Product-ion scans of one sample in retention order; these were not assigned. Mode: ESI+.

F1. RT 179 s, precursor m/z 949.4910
175.124 38
187.115 38
203.104 45
229.155 37
230.119 50
256.147 34
284.146 56
286.144 31
387.188 77
444.207 31
513.243 40
530.285 31
670.344 79
671.339 53
946.385 33
947.443 34
947.521 33
949.492 999

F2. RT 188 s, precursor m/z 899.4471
110.078 17
158.098 21
175.122 69
187.111 22
229.154 24
259.095 43
271.174 24
288.203 87
354.169 28
384.171 21
400.215 19
417.246 18
483.209 30
516.253 18
546.286 22
612.254 23
653.303 21
899.447 999

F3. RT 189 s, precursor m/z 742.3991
185.168 82
187.109 506
201.125 132
213.086 77
229.121 223
316.154 74
328.187 86
344.145 999
345.147 170
398.168 156
429.235 215
443.213 230
457.228 253
458.238 79
515.248 295
516.252 111
528.307 75
556.293 162

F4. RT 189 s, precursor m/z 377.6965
110.077 327
120.086 251
136.082 180
143.122 231
159.097 146
178.140 198
183.151 999
187.149 220
188.073 474
197.134 202
211.146 217
217.137 164
220.148 159
223.157 891
235.119 214
251.150 421
257.103 175
263.140 599

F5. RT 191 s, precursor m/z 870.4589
215.138 57
243.135 34
270.105 66
287.135 47
398.166 220
399.170 62
400.178 34
469.237 101
497.235 182
515.242 40
610.324 34
611.302 43
628.330 999
629.333 315
630.341 72
640.293 43
739.368 52
870.450 111

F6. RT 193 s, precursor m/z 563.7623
110.077 222
120.085 108
136.078 87
155.085 95
203.104 168
215.141 105
217.087 100
229.155 104
245.081 92
251.153 100
263.139 999
264.142 232
293.112 104
302.162 87
316.162 105
373.133 105
482.197 183
510.197 240

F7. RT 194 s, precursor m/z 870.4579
213.092 132
215.142 148
229.157 143
263.138 127
270.110 211
287.136 226
370.176 144
380.153 144
398.165 838
399.164 218
469.235 127
497.235 454
534.255 177
628.329 999
629.329 390
640.297 165
739.354 153
870.446 236

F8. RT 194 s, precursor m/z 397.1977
120.087 196
125.073 157
129.107 210
130.056 457
136.080 999
147.079 206
159.091 215
170.050 151
183.154 126
201.122 197
229.154 413
235.145 637
238.121 198
248.127 206
256.143 579
263.147 136
284.140 412
385.183 178

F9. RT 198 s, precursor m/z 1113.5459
175.125 87
229.134 32
229.163 64
230.103 50
230.151 42
244.132 52
258.120 32
263.139 36
302.132 89
303.144 35
344.176 50
360.190 36
381.156 32
516.247 38
524.253 61
1110.517 41
1111.530 33
1113.544 999

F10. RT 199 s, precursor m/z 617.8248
132.104 124
159.086 75
185.095 123
187.076 81
203.143 267
213.089 999
214.085 80
229.154 80
238.119 73
284.123 421
337.200 138
365.192 261
397.206 183
415.220 586
416.217 134
478.276 166
540.005 190
593.307 99

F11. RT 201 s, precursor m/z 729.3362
102.060 472
132.108 203
197.131 999
201.125 234
213.090 197
225.125 751
241.084 815
245.078 346
247.131 405
259.092 702
326.171 265
338.096 289
353.179 227
354.166 898
356.108 692
374.116 367
483.204 192
598.234 228

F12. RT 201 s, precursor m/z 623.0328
120.084 72
185.093 63
229.158 89
263.141 79
289.946 79
331.956 87
351.960 97
393.969 209
413.978 171
415.969 125
455.988 194
457.984 70
475.993 219
477.988 309
540.008 999
541.009 111
558.016 340
623.033 973

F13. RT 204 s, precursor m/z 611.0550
120.086 999
129.109 377
136.084 210
159.094 249
173.136 174
183.120 183
187.109 248
197.128 199
201.124 190
212.105 171
215.141 262
228.137 746
229.123 190
229.154 368
243.137 254
251.104 173
276.166 424
504.277 230

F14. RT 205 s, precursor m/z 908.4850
147.080 61
212.105 334
260.159 123
297.160 169
297.187 105
325.153 369
325.186 329
326.164 71
326.184 75
438.233 212
439.233 66
454.225 142
471.254 999
472.259 236
473.260 62
584.338 60
762.406 79
763.417 59

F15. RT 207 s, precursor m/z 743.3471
102.061 372
132.105 123
197.131 556
213.090 114
225.124 380
231.097 105
241.084 724
242.088 91
243.135 491
259.093 999
260.096 93
326.165 125
352.116 212
354.166 602
355.168 166
370.124 142
388.134 158
483.206 279

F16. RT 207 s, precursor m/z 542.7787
104.060 109
120.085 219
129.105 135
159.096 192
197.131 229
201.126 132
206.100 237
215.141 999
228.137 126
229.157 190
244.166 138
251.121 570
261.158 114
279.120 123
300.156 128
301.152 133
328.219 122
432.241 265

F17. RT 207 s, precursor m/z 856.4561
169.135 175
197.131 172
215.140 103
229.159 153
242.116 222
243.138 91
254.150 347
259.097 93
263.138 364
264.142 105
332.159 91
350.172 104
353.216 117
354.165 90
504.246 999
505.243 248
594.320 124
700.368 198

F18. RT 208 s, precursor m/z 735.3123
110.079 205
120.085 262
159.097 235
183.153 233
184.113 197
197.129 419
201.126 327
211.149 225
212.106 999
215.140 246
217.119 353
229.156 622
263.142 309
310.210 259
335.138 223
359.120 215
563.257 175
564.260 193

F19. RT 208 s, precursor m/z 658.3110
120.085 95
155.086 253
159.096 398
172.112 170
175.122 131
229.156 999
230.159 108
274.155 111
283.140 95
299.153 63
302.152 209
344.170 90
376.223 69
402.212 161
430.207 178
530.299 159
531.294 66
658.307 470

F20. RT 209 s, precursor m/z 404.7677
110.076 114
115.093 117
120.086 270
129.108 229
158.067 85
175.129 90
197.166 101
198.130 150
201.125 121
224.180 108
226.118 968
227.125 131
229.155 999
230.162 119
243.136 99
339.201 346
340.200 92
356.255 111

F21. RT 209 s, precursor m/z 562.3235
120.085 523
129.105 168
167.084 200
173.132 335
183.117 163
185.096 467
199.112 166
201.125 357
217.088 277
217.137 350
227.106 195
229.156 999
245.077 210
245.129 261
314.154 190
332.164 241
341.148 189
562.320 153

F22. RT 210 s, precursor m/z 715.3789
120.085 115
155.085 306
172.111 306
185.094 92
229.156 999
230.159 119
274.157 109
280.167 75
298.176 83
302.149 273
340.161 132
459.233 370
460.238 110
472.269 80
487.225 468
488.233 134
530.296 286
531.297 95

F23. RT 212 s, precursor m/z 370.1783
119.054 44
132.107 42
136.080 368
137.082 36
141.106 41
156.106 50
171.080 35
183.115 53
189.088 44
201.126 999
202.128 92
217.082 73
229.120 171
251.101 49
312.156 58
319.163 33

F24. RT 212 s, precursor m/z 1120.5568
223.110 113
251.104 122
270.110 97
287.133 82
380.145 278
398.162 316
493.231 144
497.236 303
498.236 92
610.319 93
611.315 102
628.329 999
629.334 386
630.340 113
741.416 293
890.398 185
989.452 136
1120.549 372

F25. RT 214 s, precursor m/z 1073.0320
215.141 652
229.152 422
319.167 198
456.272 331
456.288 346
473.205 303
473.240 371
515.240 267
614.306 393
615.324 336
622.299 207
740.339 211
1069.538 484
1069.583 589
1070.520 250
1070.595 509
1071.482 498
1073.035 999

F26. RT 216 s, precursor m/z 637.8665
136.080 98
171.152 111
175.123 69
199.183 624
200.186 75
213.162 89
227.177 999
228.181 144
229.159 54
312.226 56
326.242 405
327.247 99
344.182 83
362.209 51
397.318 51
425.311 117
425.711 53
590.308 55

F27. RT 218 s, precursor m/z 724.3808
120.085 236
132.109 343
136.082 226
159.094 221
201.126 264
203.141 663
215.145 322
217.130 239
229.122 240
229.158 999
237.134 385
244.091 402
263.141 210
302.150 338
315.132 229
326.206 440
343.160 218
496.240 215

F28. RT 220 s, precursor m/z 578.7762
110.077 232
120.085 115
211.121 48
215.140 69
223.156 45
229.153 65
245.091 54
263.140 999
264.143 182
302.153 67
303.154 44
375.172 41
494.211 70
512.220 201
513.229 97
522.210 89
540.221 480
541.221 142

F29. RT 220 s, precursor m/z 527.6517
124.093 197
129.107 689
130.111 116
136.082 156
143.121 999
159.098 138
171.116 196
183.151 111
187.146 337
197.130 164
209.107 126
215.141 251
229.153 152
230.118 115
242.191 240
281.124 120
310.210 130
453.276 132

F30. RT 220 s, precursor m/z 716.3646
120.087 369
129.108 168
183.153 137
185.061 114
201.129 106
215.127 103
215.143 106
229.156 999
230.161 175
242.086 93
263.140 806
264.142 132
302.139 109
327.167 453
355.164 288
356.166 101
361.153 183
389.144 274

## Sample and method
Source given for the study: animalia
Acquired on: maXis
Preparation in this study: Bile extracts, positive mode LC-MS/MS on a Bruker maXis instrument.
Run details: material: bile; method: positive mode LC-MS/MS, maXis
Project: Bile Extracts from over 1600 animals Positive mode
MassIVE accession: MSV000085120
